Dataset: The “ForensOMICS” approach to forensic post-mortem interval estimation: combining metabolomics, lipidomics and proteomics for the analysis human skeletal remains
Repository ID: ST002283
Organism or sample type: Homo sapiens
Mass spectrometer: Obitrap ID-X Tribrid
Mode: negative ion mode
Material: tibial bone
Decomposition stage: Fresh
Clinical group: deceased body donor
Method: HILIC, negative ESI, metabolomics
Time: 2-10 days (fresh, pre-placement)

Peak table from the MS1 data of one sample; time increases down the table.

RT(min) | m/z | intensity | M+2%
11.59 | 838.738 | 7.2e4 | 53
11.59 | 656.882 | 5.3e4 | -
11.59 | 776.810 | 4.0e4 | -
11.61 | 712.835 | 5.0e4 | -
11.62 | 578.866 | 9.8e4 | -
11.62 | 494.833 | 4.1e4 | -
11.63 | 796.736 | 7.8e4 | 23
11.63 | 752.711 | 6.3e4 | -
11.63 | 786.707 | 3.9e4 | -
11.64 | 370.885 | 4.2e4 | -
11.65 | 504.862 | 1.2e5 | -
11.67 | 566.832 | 3.9e4 | -
11.67 | 366.873 | 3.6e4 | -
11.67 | 526.849 | 3.3e4 | -
11.67 | 940.628 | 3.0e4 | -
11.68 | 636.823 | 5.2e4 | -
11.68 | 839.613 | 3.2e4 | -
11.69 | 714.840 | 4.7e4 | -
11.69 | 496.831 | 3.3e4 | -
11.70 | 833.651 | 1.4e5 | -
11.70 | 937.625 | 1.2e5 | -
11.70 | 946.647 | 6.5e4 | -
11.70 | 434.860 | 3.9e4 | -
11.70 | 780.822 | 3.8e4 | -
11.71 | 708.824 | 6.0e4 | -
11.71 | 568.836 | 5.6e4 | -
11.71 | 502.848 | 4.1e4 | -
11.71 | 564.818 | 3.4e4 | -
11.71 | 1192.923 | 3.4e4 | -
11.72 | 978.759 | 7.4e4 | -
11.72 | 987.692 | 4.8e4 | 43
11.72 | 904.601 | 4.1e4 | -
11.73 | 562.820 | 5.3e4 | -
11.73 | 702.806 | 3.4e4 | -
11.74 | 646.853 | 6.9e4 | -
11.74 | 828.584 | 5.5e4 | -
11.74 | 409.289 | 4.0e4 | -
11.74 | 991.636 | 3.8e4 | -
11.74 | 766.781 | 3.4e4 | -
11.75 | 945.644 | 9.4e4 | -
